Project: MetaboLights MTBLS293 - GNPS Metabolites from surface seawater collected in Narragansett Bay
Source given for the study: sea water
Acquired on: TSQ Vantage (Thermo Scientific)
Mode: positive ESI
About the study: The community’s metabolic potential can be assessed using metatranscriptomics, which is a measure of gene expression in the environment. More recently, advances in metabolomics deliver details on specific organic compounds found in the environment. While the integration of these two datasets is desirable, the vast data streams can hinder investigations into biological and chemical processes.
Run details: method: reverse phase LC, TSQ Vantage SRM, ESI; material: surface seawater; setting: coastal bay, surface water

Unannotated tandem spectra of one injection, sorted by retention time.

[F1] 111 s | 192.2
strong [30-100%]: 174.1
medium [10-30%]: 119.0, 156.1
weak [0-10%]: 116.0, 123.9, 132.1, 149.8, 150.8, 164.1, 175.1, 192.1

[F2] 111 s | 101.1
strong [30-100%]: 60.0, 81.4, 90.3
medium [10-30%]: 72.0, 73.9, 84.9
weak [0-10%]: 60.9, 69.9, 84.0

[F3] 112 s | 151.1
strong [30-100%]: 88.9, 133.0
medium [10-30%]: 107.0, 122.9, 151.1
weak [0-10%]: 62.9, 87.1, 94.9, 105.1, 108.9, 110.1, 111.1, 124.1, 133.9

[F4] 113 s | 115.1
strong [30-100%]: 74.0, 86.9, 96.9, 97.9, 114.9
medium [10-30%]: 70.0, 71.9, 73.0, 88.1
weak [0-10%]: 53.0, 55.8, 68.8, 70.8, 80.1

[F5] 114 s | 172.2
strong [30-100%]: 71.9, 88.9, 116.0, 125.9, 155.0, 172.1
medium [10-30%]: 90.0, 123.1, 154.0
weak [0-10%]: 60.0, 72.9, 114.1, 130.1, 144.2

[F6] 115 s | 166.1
strong [30-100%]: 120.0, 166.0
medium [10-30%]: 148.9
weak [0-10%]: 73.9, 74.9, 83.8, 107.1, 123.9, 124.9, 130.9, 137.9, 148.0

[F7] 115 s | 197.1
strong [30-100%]: 135.0, 179.1
medium [10-30%]: 161.2, 169.0
weak [0-10%]: 92.9, 99.0, 124.9, 137.9, 141.1, 149.2, 151.1, 155.1, 160.7, 197.3

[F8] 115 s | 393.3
strong [30-100%]: 149.0, 150.0, 281.0
medium [10-30%]: 151.1, 261.9, 280.0, 289.3, 375.1
weak [0-10%]: 201.3, 262.6, 275.3, 322.3, 329.4, 357.0

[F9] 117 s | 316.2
strong [30-100%]: 146.0, 299.1
medium [10-30%]: 128.2, 274.7, 298.2, 316.2
weak [0-10%]: 118.3, 128.9, 131.9, 175.9, 211.8, 217.9, 241.0, 307.2

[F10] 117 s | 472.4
strong [30-100%]: 427.3, 454.7
medium [10-30%]: 347.3, 453.9, 455.9
weak [0-10%]: 344.1, 367.2, 391.4, 428.9

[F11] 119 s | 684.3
strong [30-100%]: 448.3, 486.7, 665.8
medium [10-30%]: 325.1, 484.5
weak [0-10%]: 511.2, 666.4

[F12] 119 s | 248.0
strong [30-100%]: 85.9, 229.1, 230.0, 230.8, 248.3
medium [10-30%]: 132.7, 189.0, 206.9, 216.0
weak [0-10%]: 91.8, 157.3, 185.2, 218.1, 219.3

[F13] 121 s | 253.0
strong [30-100%]: 197.1, 235.1, 235.8
medium [10-30%]: 211.9
weak [0-10%]: 137.8, 164.2, 165.1, 178.4, 207.0, 208.1, 210.0, 217.1, 244.2, 253.1

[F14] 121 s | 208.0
strong [30-100%]: 151.9, 166.9, 190.0, 208.0
medium [10-30%]: 108.1, 114.1, 124.8, 143.6, 149.1, 165.2, 180.0, 191.1
weak [0-10%]: 135.1, 165.9

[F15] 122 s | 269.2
strong [30-100%]: 251.0
medium [10-30%]: 106.9, 154.9
weak [0-10%]: 129.1, 136.0, 137.1, 156.1, 195.2, 222.9, 227.7, 233.2, 241.9, 249.1, 251.7

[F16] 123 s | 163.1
strong [30-100%]: 107.0, 120.9, 121.9, 145.0, 162.9
medium [10-30%]: 90.9, 116.9, 120.0
weak [0-10%]: 72.9, 89.0, 119.0, 135.1, 138.8, 146.0

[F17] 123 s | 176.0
strong [30-100%]: 134.9, 158.0
medium [10-30%]: 102.1, 130.0, 132.1
weak [0-10%]: 87.9, 100.8, 119.1, 133.8, 140.1, 147.1, 149.2, 158.8, 176.0

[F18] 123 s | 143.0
strong [30-100%]: 102.0, 124.9
medium [10-30%]: 71.0, 97.1, 111.0, 126.0, 143.0
weak [0-10%]: 83.1, 98.0, 99.0, 100.0, 115.0, 116.0, 128.1

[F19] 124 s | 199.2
strong [30-100%]: 157.9, 181.1, 199.1
medium [10-30%]: 98.0, 122.0
weak [0-10%]: 68.9, 82.0, 83.0, 83.9, 93.9, 97.0, 111.1, 111.9, 157.1

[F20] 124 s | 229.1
strong [30-100%]: 128.9, 147.0, 211.1
weak [0-10%]: 83.0, 100.8, 111.0, 141.0, 151.0, 173.1, 183.1, 193.0, 200.9, 210.5, 229.2

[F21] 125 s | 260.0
strong [30-100%]: 146.9, 170.9, 218.8, 243.1
medium [10-30%]: 184.9, 215.1, 241.1, 241.9, 242.6
weak [0-10%]: 128.9, 130.0, 217.1, 218.0, 224.1

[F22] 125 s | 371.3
strong [30-100%]: 128.8, 146.9, 259.0
medium [10-30%]: 240.8, 352.9
weak [0-10%]: 111.0, 167.1, 272.8, 273.8, 328.3, 329.1, 335.1, 337.0, 354.8

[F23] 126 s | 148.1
strong [30-100%]: 130.0, 147.9
medium [10-30%]: 101.9, 104.0, 120.0, 121.2, 131.1
weak [0-10%]: 77.8, 102.8, 105.1, 106.0, 116.1, 125.1, 129.1

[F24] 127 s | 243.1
strong [30-100%]: 163.0, 225.0
medium [10-30%]: 127.1, 198.3, 201.8
weak [0-10%]: 86.1, 99.0, 169.2, 187.3, 199.0, 201.0, 207.1, 215.1, 242.9

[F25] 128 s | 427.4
strong [30-100%]: 129.0, 269.1, 287.0
medium [10-30%]: 268.4
weak [0-10%]: 141.1, 146.7, 149.1, 175.3, 251.2, 257.2, 367.3, 371.4, 410.1

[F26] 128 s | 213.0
strong [30-100%]: 88.0, 163.0, 166.9, 195.1
medium [10-30%]: 115.9, 131.0, 134.9, 149.0, 171.9, 176.8, 213.1
weak [0-10%]: 158.4, 170.1, 184.4

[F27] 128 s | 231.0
strong [30-100%]: 194.9, 213.2
medium [10-30%]: 81.9, 85.9, 127.0, 163.2, 170.8, 173.0, 188.2, 188.9, 189.9, 203.2, 212.2, 231.3

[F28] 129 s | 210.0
strong [30-100%]: 130.0, 154.0, 168.9, 173.7, 193.2
medium [10-30%]: 183.1, 191.1, 191.9, 194.0, 210.1
weak [0-10%]: 108.9, 150.2, 165.3, 181.2

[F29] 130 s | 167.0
strong [30-100%]: 125.9
medium [10-30%]: 111.0, 121.0, 149.0
weak [0-10%]: 58.9, 106.9, 123.1, 124.0, 125.0, 131.0, 139.0, 140.0, 150.1, 167.0

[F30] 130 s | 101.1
strong [30-100%]: 58.9, 59.9, 82.9
medium [10-30%]: 84.0
weak [0-10%]: 54.8, 56.0, 67.8, 72.9, 74.0, 100.9

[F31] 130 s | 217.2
strong [30-100%]: 73.0, 144.9, 155.0, 173.1, 175.9, 199.1
medium [10-30%]: 110.9, 127.0, 157.0, 175.2, 180.8, 189.1, 203.2, 217.0

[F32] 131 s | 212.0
strong [30-100%]: 170.9, 194.0, 195.1, 212.1
medium [10-30%]: 93.9, 123.9, 132.0, 152.0, 155.1, 165.9, 167.1, 170.0, 175.2, 183.1

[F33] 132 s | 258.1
strong [30-100%]: 223.0, 240.0, 240.9
weak [0-10%]: 107.1, 147.1, 212.1, 213.1, 216.9, 221.2, 222.0, 239.1

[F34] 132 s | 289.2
strong [30-100%]: 271.1
medium [10-30%]: 109.0, 145.0, 157.1, 161.1, 216.8, 225.0, 231.2, 233.0, 243.2, 247.2, 253.2, 257.2, 271.7

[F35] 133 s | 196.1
strong [30-100%]: 154.9, 161.0, 178.0, 179.3, 196.1
medium [10-30%]: 67.0, 84.0, 150.1, 152.9, 154.1, 178.7
weak [0-10%]: 80.9, 138.1, 151.2

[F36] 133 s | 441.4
strong [30-100%]: 129.0, 265.3, 268.9, 280.3, 283.1, 286.9, 301.0, 320.8, 325.1, 342.3, 405.3, 423.4, 424.0
medium [10-30%]: 367.1

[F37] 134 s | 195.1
strong [30-100%]: 89.0, 133.1, 137.9, 153.9, 177.0, 195.1
medium [10-30%]: 149.0, 150.9, 159.1, 162.9, 166.7
weak [0-10%]: 119.1, 153.0, 178.1

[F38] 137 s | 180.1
strong [30-100%]: 122.0, 163.0
medium [10-30%]: 121.0, 134.9, 138.9, 139.9, 153.0, 180.1
weak [0-10%]: 125.0, 136.1, 137.1, 149.0, 164.0, 166.1

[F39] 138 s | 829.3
strong [30-100%]: 657.4, 771.6, 811.9
medium [10-30%]: 397.2, 611.3, 650.2, 715.2
weak [0-10%]: 324.9, 414.1, 541.2, 705.5, 785.8, 793.2

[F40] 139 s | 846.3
strong [30-100%]: 414.6, 488.0, 685.6, 829.9
medium [10-30%]: 270.9, 324.7, 486.6, 539.3, 596.1, 649.9, 700.3, 810.8, 812.3, 830.4

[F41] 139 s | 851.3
strong [30-100%]: 527.2, 671.2, 689.2, 761.3, 833.2, 851.3
medium [10-30%]: 509.2
weak [0-10%]: 365.2, 525.1, 599.1, 655.3, 731.3, 760.8, 791.1

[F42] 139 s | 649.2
strong [30-100%]: 324.9
medium [10-30%]: 484.3, 486.6, 612.7
weak [0-10%]: 288.8, 388.4, 555.2, 560.0, 566.2, 572.9, 604.6, 630.2, 630.9, 632.4

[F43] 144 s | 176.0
strong [30-100%]: 130.0, 158.0
medium [10-30%]: 118.1, 130.9, 134.0, 134.9, 147.9, 159.0
weak [0-10%]: 89.0, 90.1, 132.0, 133.1, 144.2, 176.1

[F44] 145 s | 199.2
strong [30-100%]: 157.9, 199.1
medium [10-30%]: 181.0
weak [0-10%]: 80.9, 83.0, 84.0, 96.8, 98.0, 107.1, 108.0, 111.0, 122.0, 163.1, 182.1

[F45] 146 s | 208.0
strong [30-100%]: 167.0, 184.8, 189.9, 191.0
medium [10-30%]: 110.1, 165.3, 166.1, 180.0, 189.1, 208.0
weak [0-10%]: 122.0, 149.1, 152.1, 164.1

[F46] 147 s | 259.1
strong [30-100%]: 241.0
medium [10-30%]: 143.0, 217.8, 223.0, 240.3
weak [0-10%]: 129.8, 175.0, 185.0, 201.0, 212.9, 217.1, 227.1, 236.2, 259.2

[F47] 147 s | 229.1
strong [30-100%]: 210.9
medium [10-30%]: 129.0, 146.9, 193.1, 229.0
weak [0-10%]: 81.0, 129.8, 142.0, 151.1, 163.1, 183.2, 188.0, 196.9, 211.9

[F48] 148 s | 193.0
strong [30-100%]: 151.9, 174.1, 175.0
medium [10-30%]: 119.0
weak [0-10%]: 117.1, 133.0, 136.0, 137.1, 146.9, 148.1, 156.1, 165.0, 175.8, 193.3

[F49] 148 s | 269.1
strong [30-100%]: 181.9, 223.1, 224.1, 251.1
medium [10-30%]: 227.0, 227.8, 232.9
weak [0-10%]: 107.0, 155.0, 199.2, 207.6, 236.9, 245.6, 260.3

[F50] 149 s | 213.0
strong [30-100%]: 166.9, 177.0, 195.0
medium [10-30%]: 88.0, 163.1, 168.0, 169.3, 170.0, 171.7, 174.7, 185.1, 194.2, 203.9, 213.3

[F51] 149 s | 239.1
strong [30-100%]: 182.0, 193.0
medium [10-30%]: 220.9
weak [0-10%]: 136.0, 163.0, 196.9, 197.9, 203.0, 222.0

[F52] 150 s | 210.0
strong [30-100%]: 168.8, 193.1, 194.0
medium [10-30%]: 154.1, 165.0, 166.0, 173.7, 183.0, 191.1, 192.0, 198.3, 210.2
weak [0-10%]: 149.1, 171.9

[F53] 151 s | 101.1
strong [30-100%]: 58.8, 59.8, 82.9
medium [10-30%]: 72.9
weak [0-10%]: 54.9, 56.0, 56.9, 57.9, 72.1, 74.0, 83.8, 91.8, 101.1

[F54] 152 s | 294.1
strong [30-100%]: 147.0, 277.1
medium [10-30%]: 120.0, 129.9, 276.1
weak [0-10%]: 165.1, 172.9, 201.1, 249.1, 253.0, 259.1, 260.1, 266.4, 284.6

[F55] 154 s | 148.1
strong [30-100%]: 126.9, 130.0, 131.0, 147.9
medium [10-30%]: 86.1, 101.8, 103.0, 103.9, 112.0, 120.0, 121.2, 129.0
weak [0-10%]: 71.8, 105.0

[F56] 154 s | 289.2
strong [30-100%]: 247.8, 271.0
medium [10-30%]: 145.0, 194.7, 216.7, 243.2, 244.2, 245.1, 249.4, 289.1
weak [0-10%]: 179.1, 191.4, 257.1, 272.0

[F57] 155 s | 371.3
strong [30-100%]: 129.0, 146.9, 240.8, 258.9
medium [10-30%]: 301.0, 350.8, 352.7, 353.2, 355.3
weak [0-10%]: 110.9, 273.4, 317.4, 329.9, 354.1

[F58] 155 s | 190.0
strong [30-100%]: 148.1, 148.9, 172.0, 172.9, 190.1
medium [10-30%]: 100.8, 113.8, 131.2, 144.1, 146.0, 147.2, 166.6
weak [0-10%]: 162.2, 163.1

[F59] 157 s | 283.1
strong [30-100%]: 182.0, 265.1
medium [10-30%]: 134.1, 237.1, 247.2, 283.3
weak [0-10%]: 210.1, 211.1, 213.1, 223.2, 224.2, 241.8, 260.8, 266.1

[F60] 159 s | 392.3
strong [30-100%]: 148.9, 150.0
medium [10-30%]: 166.9, 278.9, 280.1
weak [0-10%]: 168.0, 260.6, 261.4, 262.0, 272.1, 303.0, 356.0, 374.4, 383.6
